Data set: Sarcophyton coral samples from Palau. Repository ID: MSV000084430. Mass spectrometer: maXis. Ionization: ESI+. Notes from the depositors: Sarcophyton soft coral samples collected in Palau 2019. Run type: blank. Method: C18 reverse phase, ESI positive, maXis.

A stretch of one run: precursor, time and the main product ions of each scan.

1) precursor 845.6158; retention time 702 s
mass  Relative
845.6149  100
842.6569  13
297.0853  12
279.0756  11
843.6520  10
785.5929  8
733.4896  6
786.6055  3
235.0781  3
207.0806  3
673.4659  3
251.0754  3
734.4894  2
674.4805  2
730.5317  2
280.0781  2
217.0648  2
226.9336  2
742.6133  2
224.1819  2
158.9388  1
261.0635  1
233.0686  1
561.3472  1
281.0758  1
305.1577  1
841.6902  1
718.6188  1

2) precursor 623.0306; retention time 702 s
mass  Relative
623.0306  100
540.0026  84
558.0107  28
477.9829  26
475.9863  22
455.9851  17
393.9644  15
541.0118  12
415.9648  11
331.9475  9
413.9724  9
216.9079  8
621.4268  8
352.9372  6
457.9727  6
289.9314  5
621.3051  5
619.5388  5
333.9444  5
353.9379  4
158.9415  4
269.9242  4
478.9799  4
416.9507  4

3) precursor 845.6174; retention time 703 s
mass  Relative
845.6172  100
279.0732  13
842.6530  12
297.0829  9
843.6653  8
786.5992  5
733.4985  4
785.5955  4
298.0857  3
158.9378  3
280.0755  3
673.4747  2
734.4958  2
251.0775  2
843.5511  2
842.7432  2
226.9325  2
237.0947  2
97.0704  2
224.1840  1
261.0537  1
674.4640  1
235.0783  1

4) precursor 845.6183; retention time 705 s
mass  Relative
845.6157  100
279.0723  15
297.0840  11
842.6491  9
785.5942  8
843.6536  6
673.4745  5
298.0901  5
786.6038  4
674.4668  3
251.0744  3
734.4900  3
733.4852  3
226.9337  3
207.0864  2
299.0922  2
224.1795  2
128.1149  2
383.3675  2
280.0738  2
317.1598  2
437.1930  1
440.2336  1
787.5950  1
788.5941  1
650.5847  1
217.0649  1
281.0941  1

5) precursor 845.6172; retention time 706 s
mass  Relative
845.6154  100
279.0718  15
297.0849  12
785.5936  9
673.4712  5
786.5969  4
226.9334  3
843.6604  3
842.6489  2
317.1581  2
298.0854  2
733.4851  2
734.5152  2
437.1883  2
255.1969  2
843.7416  2
224.1848  2
261.0589  1
280.0757  1
251.0807  1
158.9465  1
184.0484  1
843.4442  1
217.0644  1

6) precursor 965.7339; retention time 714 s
mass  Relative
965.7346  100
226.9341  5
310.2740  4
961.7925  4
392.2197  3

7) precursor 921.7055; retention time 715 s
mass  Relative
921.7052  100
918.1752  2
918.6783  2
919.1899  2
226.9336  2
310.2726  1
158.9425  1
146.9779  1
362.9094  1
309.2877  1
919.7321  1
242.9133  1
309.2659  1
99.0543  1

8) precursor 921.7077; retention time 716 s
mass  Relative
921.7058  100
918.6895  2
309.2700  2
918.1811  1
226.9318  1
919.2062  1
276.9370  1
417.2223  1

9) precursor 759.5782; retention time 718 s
mass  Relative
759.5768  100
647.4485  14
648.4536  7
535.3208  4
226.9333  3
649.4769  2
757.5859  2
757.6370  2
158.9416  1
383.3514  1
756.5013  1
215.1589  1
437.1897  1
161.1093  1
163.1350  1
297.2505  1
152.1249  1
253.1233  1
299.2580  1
536.3314  1

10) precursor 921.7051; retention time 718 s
mass  Relative
921.7061  100
918.1796  5
918.6802  4
226.9324  2
917.6750  2
309.2641  2
238.9368  2

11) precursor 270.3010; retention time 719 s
mass  Relative
270.3007  100
186.2012  28
226.2361  20
187.2072  4
184.1843  4
85.0674  3
148.0624  2
268.2524  2
173.0644  2
204.0401  2

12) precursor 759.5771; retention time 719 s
mass  Relative
759.5776  100
647.4506  17
648.4495  6
535.3184  5
536.3232  2
423.1980  1
649.4585  1
226.9335  1
517.3124  1
158.9367  1
650.4472  1
203.1630  1
518.3056  1
757.5925  1
757.3750  1

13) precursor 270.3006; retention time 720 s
mass  Relative
270.3011  100
186.1993  25
226.2358  21
227.2426  6
204.0404  4
102.0960  4
83.0508  3
114.0986  2
214.0792  2
119.0620  2

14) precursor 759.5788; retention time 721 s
mass  Relative
759.5780  100
647.4518  15
648.4500  6
535.3244  4
536.3332  1
226.9331  1
649.4544  1
405.1730  1
161.1042  1
175.1275  1

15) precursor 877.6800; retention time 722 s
mass  Relative
877.6808  100
310.2722  1
875.6274  1
874.7700  1
873.7225  1
224.1805  1
216.9100  1
233.1748  1
876.1536  1
415.0056  1
309.2671  1
352.8773  1

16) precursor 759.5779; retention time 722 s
mass  Relative
759.5777  100
647.4492  14
648.4501  5
535.3215  4
226.9346  2
423.1898  1
391.2767  1
649.4489  1
536.3347  1
757.5812  1
756.6550  1
97.0667  1
158.9419  1
517.3054  1
756.5477  1
697.6456  1
485.6937  1
343.2263  1

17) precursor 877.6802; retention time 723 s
mass  Relative
877.6800  100
226.9342  1
158.9399  1
873.7147  1
874.6907  1
315.1838  1
875.7888  1
299.1148  1
129.1218  1

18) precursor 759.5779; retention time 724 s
mass  Relative
759.5781  100
647.4500  12
648.4556  5
226.9340  5
535.3239  4
158.9365  1
757.5944  1
216.9038  1
101.0407  1
423.1960  1
649.4597  1
517.3000  1
536.3273  1
757.6594  1
203.1558  1
362.9181  1
756.6144  1
371.2577  1
159.0902  1
97.0694  1
650.4612  1
170.0035  1
133.0671  1
184.0586  1
383.3576  1

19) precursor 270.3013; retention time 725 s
mass  Relative
270.3009  100
186.2009  36
226.2373  19
227.2368  7
268.2476  4
102.0958  3
187.2005  3
69.0365  3
158.1690  2
83.0519  2
204.0380  2
134.9766  2
184.1816  2
85.0705  2

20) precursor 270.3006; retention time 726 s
mass  Relative
270.3008  100
186.1995  25
226.2348  19
227.2364  5
268.2515  4
83.0519  4
230.1241  4
187.2025  3
204.0408  3
184.1841  2
70.0268  2
102.0967  2
134.9806  2
97.0721  2
254.2327  2
139.1254  2

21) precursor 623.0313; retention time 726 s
mass  Relative
623.0330  100
540.0035  81
477.9861  32
558.0163  25
475.9878  20
393.9642  17
455.9819  12
413.9711  11
415.9646  10
331.9391  9
541.0035  9
226.9342  7
125.9641  6
289.9282  6
158.9405  5
457.9853  5
290.9158  4
478.9813  4
351.9482  4
287.9370  4

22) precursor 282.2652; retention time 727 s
mass  Relative
240.2508  100
282.2636  33
100.0783  11
210.8637  9
241.2516  9
170.0082  7
80.9134  7
137.1054  7
146.9777  6
123.0860  6
230.8617  5
81.0406  5
82.0411  5
184.1847  5

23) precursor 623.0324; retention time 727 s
mass  Relative
623.0328  100
540.0023  93
477.9851  36
558.0139  24
393.9623  22
475.9897  20
415.9673  14
455.9837  14
413.9695  13
331.9422  12
351.9496  9
541.0040  9
457.9801  7
269.9209  7
125.9638  5
289.9301  5
226.9338  5
287.9375  5
329.9501  5
290.9118  5
493.9995  4
353.9474  4
559.0159  4
395.9591  4

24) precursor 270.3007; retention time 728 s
mass  Relative
270.3008  100
186.2001  26
226.2354  25
142.1312  3
184.1842  3
268.2484  3
230.1201  3
83.0528  3
114.0975  2
227.2334  2
133.9553  2
148.0640  2
254.2341  2
97.0696  2
187.2037  2
69.0303  2
185.1918  2
226.1996  2
204.0424  1

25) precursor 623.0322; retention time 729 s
mass  Relative
623.0320  100
540.0048  90
477.9843  30
558.0158  23
475.9878  21
393.9637  19
455.9816  17
415.9664  12
331.9442  11
541.0072  11
413.9674  10
351.9505  9
226.9343  7
457.9777  6
289.9286  5
559.0225  5
290.9155  4
158.9397  4
416.9612  4
292.9117  4
353.9430  4

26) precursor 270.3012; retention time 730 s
mass  Relative
270.3009  100
186.2005  33
226.2348  21
227.2363  4
187.2031  3
184.1838  3
268.2509  2
142.1312  2
97.0699  2
230.1230  2
102.0977  2
214.1626  1
254.2349  1
83.0523  1
100.0812  1
170.1652  1
85.0642  1
189.0929  1
125.0675  1

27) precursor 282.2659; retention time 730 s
mass  Relative
240.2507  100
282.2646  39
241.2570  15
128.1179  6
80.9146  6
137.1051  6
100.0813  5
83.0551  4
97.0691  4
238.2313  4
109.0746  4
112.0815  4
242.2552  3
69.0343  3
123.0876  3

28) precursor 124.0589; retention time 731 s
mass  Relative
124.0588  100
83.0263  41
107.0289  13
122.0663  7
106.0347  4

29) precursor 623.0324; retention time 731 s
mass  Relative
623.0316  100
540.0037  84
477.9839  37
558.0143  31
475.9909  18
455.9836  17
393.9645  17
413.9702  12
415.9656  10
541.0059  8
331.9442  8
457.9816  7
351.9514  7
289.9291  6
226.9335  5
478.9803  5
291.9280  4

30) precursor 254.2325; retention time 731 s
mass  Relative
212.2180  100
254.2330  16
213.2211  10
109.0695  8
83.0526  7
142.1325  5
156.1503  4
128.1160  4
210.1994  4
81.0358  4
195.1516  4
114.0990  4
184.8672  3
212.1901  3
172.0683  3
86.0625  3
123.0867  3
137.1055  3
133.0501  2
95.0528  2
97.0699  2
193.1704  2
100.0805  2
212.1222  2
184.9560  2
72.0448  2
252.2164  2
69.0318  2
